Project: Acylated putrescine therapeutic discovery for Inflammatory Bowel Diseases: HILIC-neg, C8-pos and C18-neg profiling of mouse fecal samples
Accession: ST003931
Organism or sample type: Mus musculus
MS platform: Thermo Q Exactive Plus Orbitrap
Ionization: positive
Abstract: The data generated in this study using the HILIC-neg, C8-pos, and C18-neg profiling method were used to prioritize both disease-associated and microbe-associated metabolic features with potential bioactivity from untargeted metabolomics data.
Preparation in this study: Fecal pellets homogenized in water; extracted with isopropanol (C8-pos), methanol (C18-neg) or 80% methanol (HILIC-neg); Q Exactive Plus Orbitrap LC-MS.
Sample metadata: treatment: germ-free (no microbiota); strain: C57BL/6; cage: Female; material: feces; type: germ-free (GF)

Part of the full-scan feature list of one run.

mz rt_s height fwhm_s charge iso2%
798.924 492 8.1e5 10 1 -
430.378 492 5.9e5 6 1 -
813.265 492 5.5e5 8 3 -
718.539 492 4.0e5 5 1 -
799.593 492 3.7e5 7 - -
785.595 492 2.5e5 4 1 -
758.561 492 2.4e5 6 - -
614.458 492 5.4e5 9 2 -
673.245 492 3.5e5 9 - -
757.558 493 9.0e5 5 - -
657.508 493 2.3e5 5 1 -
799.258 493 5.7e5 9 - -
544.510 493 4.9e5 4 1 -
555.921 493 4.8e5 9 2 -
603.953 493 6.0e5 7 - -
798.590 494 7.7e5 10 - -
545.416 494 4.9e5 7 - -
604.203 494 3.3e5 8 - -
603.451 494 5.7e5 7 1 -
662.239 494 4.2e5 7 - -
861.964 494 2.5e5 7 - -
592.695 494 8.2e5 9 2 -
725.557 494 6.7e5 3 1 14
661.988 494 3.7e5 4 2 -
545.667 494 2.7e5 8 - -
736.554 494 2.4e5 11 - -
545.165 495 8.9e5 8 - -
544.914 495 7.2e5 7 1 -
780.555 495 5.2e5 4 1 -
1071.794 495 3.4e5 9 2 -
783.914 495 6.9e5 10 3 -
592.444 495 5.9e5 9 2 -
650.981 495 4.3e5 8 2 -
784.918 495 4.1e5 8 - -
604.529 495 4.5e5 4 - -
862.298 495 3.4e5 7 3 -
635.466 496 1.1e6 4 1 12
630.510 496 8.2e5 4 1 12
744.555 496 7.8e5 4 - -
582.547 496 4.4e5 4 1 -
640.476 496 4.3e5 7 - -
651.733 496 2.9e5 7 - -
547.400 496 8.3e5 5 1 -
569.382 496 5.3e5 5 1 -
640.225 497 6.9e5 8 - -
745.558 497 3.4e5 4 1 -
724.571 497 1.0e6 4 1 -
651.232 497 6.0e5 7 - -
702.589 497 3.6e5 4 - -
639.975 497 5.2e5 6 - -
847.288 497 3.0e5 7 3 -
934.648 498 8.8e5 4 1 20
581.939 498 5.9e5 8 - -
847.957 498 3.4e5 7 - -
640.727 498 2.9e5 7 - -
769.239 498 8.6e5 9 3 -
581.689 498 8.0e5 8 2 -
832.947 498 5.4e5 8 - -
512.447 498 3.9e5 4 1 -
754.564 498 1.0e6 9 1 -
677.000 498 2.7e5 8 - -
699.013 498 2.4e5 6 - -
832.612 499 4.3e5 7 1 -
451.413 499 4.2e5 3 - -
536.505 499 3.9e5 4 1 -
558.487 499 2.3e5 4 1 -
628.968 499 5.9e5 9 2 -
878.576 499 2.5e5 5 - -
629.219 499 7.9e5 8 2 -
833.281 499 4.4e5 8 - -
687.755 499 3.1e5 7 - -
754.898 500 1.2e6 9 3 -
581.437 500 1.1e6 7 1 -
571.184 500 2.7e5 7 - -
549.410 500 2.4e5 5 - -
740.523 500 1.2e6 3 1 12
551.425 500 6.7e5 9 - -
410.762 500 3.3e5 3 2 -
618.212 500 7.7e5 8 - -
570.431 500 6.3e5 9 2 -
550.418 500 6.1e5 5 - -
617.961 500 5.8e5 8 1 -
889.530 500 3.6e5 4 1 -
676.498 500 2.8e5 7 - -
573.407 500 2.8e5 16 1 -
688.006 500 2.5e5 9 - -
570.682 500 7.0e5 8 - -
872.541 500 5.4e5 4 1 -
559.425 501 7.9e5 9 2 -
818.271 501 6.2e5 9 3 -
622.614 501 2.3e5 5 1 -
618.714 501 3.6e5 6 - -
881.980 501 2.6e5 7 - -
817.937 501 4.9e5 8 1 -
786.577 501 2.4e5 7 1 -
618.463 502 6.3e5 6 - -
606.955 502 5.6e5 8 2 -
741.226 502 3.4e5 7 - -
807.574 502 2.3e5 3 - -
559.676 502 8.8e5 10 - -
740.891 502 8.4e5 9 - -
803.262 502 5.6e5 8 - -
676.749 502 3.9e5 9 - -
556.474 502 2.5e5 4 1 -
803.930 502 6.2e5 9 - -
734.562 502 2.3e5 6 - -
586.518 503 8.6e5 3 1 8
564.537 503 6.4e5 4 1 -
665.742 503 5.0e5 8 2 -
804.264 503 3.5e5 6 - -
576.476 503 3.5e5 3 1 -
734.631 503 3.0e5 6 1 -
773.584 503 2.4e5 3 - -
654.987 503 4.0e5 8 - -
560.177 503 3.8e5 9 - -
607.206 504 7.2e5 9 2 -
596.700 504 3.2e5 8 - -
279.232 504 8.4e5 6 1 -
789.255 504 6.6e5 8 - -
665.491 504 3.1e5 10 2 -
584.502 505 1.3e6 3 1 -
801.550 505 1.2e6 3 1 17
493.423 505 4.9e5 3 1 -
654.485 505 3.9e5 8 - -
655.237 505 2.7e5 6 - -
866.636 505 2.4e5 6 3 -
596.199 505 7.9e5 7 - -
727.573 505 4.6e5 4 1 -
585.693 505 3.8e5 6 - -
552.431 505 3.5e5 10 - -
488.468 505 3.2e5 3 1 -
583.452 505 2.4e5 8 - -
788.920 505 1.0e6 8 - -
803.596 505 7.5e5 9 - -
595.949 505 6.7e5 9 - -
796.594 505 4.7e5 3 1 -
838.287 505 2.8e5 7 - -
852.628 505 3.2e5 6 - -
773.910 506 9.6e5 6 3 -
654.736 506 6.0e5 7 - -
965.618 506 4.3e5 5 1 -
633.224 506 3.9e5 7 - -
960.663 506 3.0e5 3 1 -
788.586 506 9.6e5 7 1 -
596.450 506 6.8e5 7 - -
643.478 506 6.2e5 5 2 -
572.504 506 5.8e5 5 - -
720.555 506 5.7e5 3 1 -
867.304 506 2.5e5 7 - -
431.389 506 2.2e5 4 1 -
546.489 506 1.1e6 4 - -
643.729 506 7.5e5 7 2 -
810.734 506 6.9e5 5 - -
837.618 506 6.9e5 6 - -
584.941 506 6.1e5 8 1 -
967.774 506 5.1e5 3 - -
680.504 506 4.0e5 5 - -
851.960 506 3.9e5 3 3 -
852.962 506 2.6e5 5 - -
770.570 506 2.6e5 5 - -
708.464 507 8.7e5 4 1 16
518.457 507 6.9e5 4 1 -
837.953 507 4.8e5 7 - -
832.716 507 3.0e5 5 1 -
702.266 507 2.3e5 7 2 -
632.471 507 5.9e5 7 2 -
774.913 507 4.3e5 7 - -
775.248 507 2.6e5 6 - -
774.579 507 9.0e5 8 - -
585.193 507 8.4e5 7 - -
574.437 507 7.0e5 8 - -
760.238 507 6.6e5 8 - -
533.459 507 4.5e5 4 - -
547.491 507 4.4e5 4 - -
968.777 507 3.4e5 3 1 -
691.260 507 2.9e5 5 2 -
573.508 507 2.7e5 4 - -
965.828 507 2.4e5 3 - -
574.186 508 1.1e6 8 - -
585.443 508 6.6e5 8 - -
837.284 508 4.9e5 5 - -
811.737 508 4.3e5 5 1 -
644.481 508 2.6e5 3 - -
621.464 508 6.9e5 4 1 -
680.754 508 3.4e5 5 - -
622.217 508 3.0e5 9 - -
916.001 508 2.2e5 2 - -
759.903 508 1.2e6 9 - -
621.715 508 8.2e5 6 - -
632.722 508 7.4e5 8 - -
691.510 508 2.8e5 7 - -
556.615 508 2.4e5 2 - -
637.403 508 2.7e5 4 - -
759.235 509 1.3e6 9 - -
822.608 509 4.0e5 9 - -
611.463 509 3.0e5 2 - -
573.934 509 8.4e5 7 - -
574.687 509 4.3e5 5 - -
669.496 509 4.0e5 6 - -
823.610 509 3.8e5 6 - -
680.002 509 2.5e5 8 - -
822.942 509 6.0e5 6 - -
669.246 509 5.8e5 8 2 -
512.504 509 2.3e5 4 - -
871.975 510 2.4e5 10 - -
532.440 510 1.1e6 4 1 -
537.395 510 9.1e5 4 1 -
621.966 510 6.2e5 6 - -
577.519 510 5.7e5 5 1 -
849.542 510 5.1e5 3 - -
515.413 510 4.9e5 4 1 -
668.995 510 3.2e5 7 - -
546.455 510 2.8e5 3 1 -
837.549 510 2.8e5 4 - -
794.260 510 2.7e5 9 - -
865.528 510 5.5e5 3 1 -
854.575 510 5.3e5 4 - -
807.933 510 5.1e5 9 3 -
395.367 510 4.1e5 7 - -
398.762 510 3.7e5 4 2 -
680.252 510 3.7e5 3 - -
696.650 511 4.1e5 5 1 -
842.521 511 3.1e5 4 1 -
796.525 511 3.0e5 3 1 -
871.641 511 2.6e5 8 - -
848.539 511 1.0e6 3 - -
808.604 511 4.5e5 7 3 -
855.579 511 2.5e5 5 1 -
716.523 511 1.4e6 3 1 12
666.640 511 4.9e5 4 1 18
823.277 511 4.7e5 9 - -
600.204 511 3.2e5 6 - -
762.582 511 2.2e5 4 - -
804.551 512 1.0e6 3 1 -
610.458 512 5.7e5 8 2 -
599.953 512 5.2e5 1 - -
657.988 512 4.5e5 7 2 -
610.709 512 7.7e5 7 2 -
658.741 512 2.9e5 4 - -
764.558 513 2.7e5 4 - -
599.450 513 4.7e5 5 - -
658.239 513 5.6e5 6 - -
646.982 513 4.9e5 5 2 -
729.623 513 3.2e5 4 1 -
647.734 513 3.0e5 8 - -
871.306 513 2.4e5 8 - -
586.518 513 5.8e5 5 1 -
586.439 513 4.6e5 4 1 -
564.537 513 3.7e5 4 - -
733.576 513 2.7e5 3 - -
779.251 514 8.3e5 9 1 -
599.703 514 6.6e5 7 - -
560.502 514 6.2e5 4 1 -
728.620 514 6.3e5 4 - -
841.955 514 2.8e5 7 - -
673.552 514 2.3e5 3 1 -
539.523 514 6.2e5 3 - -
793.257 514 5.9e5 9 3 -
647.233 514 5.5e5 6 - -
587.465 514 5.5e5 4 1 -
615.499 514 4.9e5 4 1 -
582.510 514 3.7e5 3 1 -
778.582 514 8.8e5 9 1 -
594.510 514 2.9e5 4 1 -
584.562 514 2.9e5 3 1 -
856.631 514 2.7e5 7 3 -
588.446 515 6.4e5 9 2 -
746.570 515 5.8e5 4 1 15
636.477 515 5.1e5 7 - -
684.007 515 3.3e5 6 - -
599.467 515 2.8e5 3 - -
606.544 515 2.5e5 4 1 -
601.496 515 2.4e5 4 1 -
636.226 515 5.9e5 8 2 -
635.975 515 3.7e5 9 - -
694.762 515 2.3e5 7 - -
778.917 516 1.3e6 9 - -
588.696 516 8.7e5 9 2 -
683.506 516 2.3e5 6 1 -
537.536 516 6.7e5 4 1 -
842.290 516 3.9e5 7 3 -
568.567 517 8.0e5 4 1 7
625.220 517 5.7e5 8 - -
827.280 517 3.8e5 9 3 -
941.618 517 2.4e5 4 1 -
672.750 518 3.4e5 8 - -
672.499 518 2.8e5 5 - -
812.605 518 3.3e5 4 1 -
625.721 518 2.5e5 8 - -
613.962 518 4.0e5 7 - -
594.453 518 2.9e5 4 1 -
661.743 519 4.7e5 7 - -
411.770 519 2.8e5 3 - -
409.383 519 6.3e5 7 1 -
874.555 519 5.4e5 3 1 17
279.232 519 5.4e5 11 1 -
624.969 519 4.8e5 7 2 -
683.756 519 3.3e5 9 - -
754.635 519 3.2e5 3 1 26
625.424 519 2.6e5 6 1 -
583.471 519 2.6e5 4 1 -
742.539 519 8.4e5 4 1 13
812.939 519 6.4e5 7 - -
578.515 519 6.1e5 3 1 -
827.949 519 4.1e5 7 - -
813.273 519 3.7e5 7 - -
891.546 519 3.3e5 3 1 -
932.668 519 2.2e5 3 1 26
561.488 520 7.4e5 3 1 10
614.213 520 6.0e5 7 2 -
661.994 520 3.4e5 7 - -
673.000 520 3.2e5 8 - -
662.245 520 2.4e5 8 - -
808.584 520 9.8e5 6 1 -
614.464 520 4.7e5 7 - -
756.552 520 8.5e5 4 1 -
880.591 521 3.9e5 4 1 -
661.492 521 3.1e5 8 1 -
651.238 521 2.3e5 6 - -
650.987 521 3.3e5 8 - -
812.625 521 1.2e6 3 1 15
790.641 521 8.4e5 4 1 12
603.206 521 7.7e5 9 - -
737.579 521 2.2e5 4 - -
603.535 522 3.3e5 5 - -
566.551 522 2.5e5 4 1 -
588.533 522 2.6e5 4 1 -
640.231 522 2.4e5 6 - -
797.929 522 6.5e5 8 3 -
650.737 522 4.4e5 6 - -
904.592 523 4.9e5 4 1 20
650.486 523 3.7e5 7 - -
798.933 523 3.5e5 8 - -
627.535 523 3.2e5 4 1 -
612.534 523 2.2e5 3 - -
603.458 523 5.5e5 7 - -
639.730 523 4.2e5 7 - -
603.708 523 3.2e5 7 - -
639.981 523 3.5e5 7 - -
564.535 523 4.5e5 4 1 -
707.559 523 2.8e5 3 1 -
599.408 524 7.8e5 5 1 9
798.598 524 6.4e5 8 1 -
602.956 524 5.5e5 8 - -
803.565 524 3.5e5 3 1 -
698.517 524 2.3e5 5 - -
831.952 524 2.3e5 9 - -
569.455 524 2.8e5 4 1 -
529.462 524 2.8e5 4 1 -
698.267 524 2.6e5 6 - -
586.518 524 2.5e5 4 1 -
687.511 524 2.2e5 6 - -
772.586 525 9.3e5 4 1 13
792.597 525 3.6e5 5 - -
660.424 525 2.2e5 3 2 -
629.454 525 5.8e5 5 1 13
622.541 525 4.9e5 5 - -
563.465 525 4.5e5 6 - -
687.260 525 2.4e5 10 2 -
790.576 525 2.3e5 4 1 -
676.254 525 3.5e5 7 - -
628.473 525 3.1e5 9 - -
676.003 525 2.6e5 6 - -
552.433 526 1.3e6 4 - -
553.438 526 8.4e5 4 1 -
748.528 526 3.1e5 4 1 -
583.452 526 1.3e6 5 1 14
551.425 526 5.9e5 6 - -
628.974 526 3.3e5 8 - -
637.459 527 3.4e5 4 1 -
665.246 527 3.1e5 9 2 -
664.997 527 2.3e5 7 - -
832.287 527 3.3e5 7 3 -
676.505 527 2.8e5 7 - -
796.586 527 2.4e5 3 - -
628.724 527 4.3e5 8 - -
617.717 527 6.3e5 9 - -
617.467 527 5.1e5 9 1 -
818.279 528 2.3e5 9 - -
601.478 528 3.7e5 3 1 -
617.968 528 4.9e5 6 - -
850.556 528 4.3e5 3 1 -
796.627 528 2.4e5 3 1 -
596.524 528 2.4e5 4 1 -
934.684 528 2.3e5 4 - -
867.545 529 2.7e5 3 1 -
742.575 529 1.3e6 4 1 -
665.533 529 8.3e5 3 1 11
817.277 529 5.0e5 8 3 -
665.498 529 3.2e5 8 - -
788.556 529 4.5e5 3 1 -
700.528 529 2.9e5 4 - -
718.538 529 5.2e5 3 1 17
811.606 529 3.3e5 7 - -
618.218 529 2.8e5 6 - -
744.588 530 5.0e5 4 1 -
663.495 530 3.1e5 3 1 -
654.240 530 4.3e5 6 - -
702.022 530 2.5e5 2 - -
660.578 530 2.8e5 6 - -
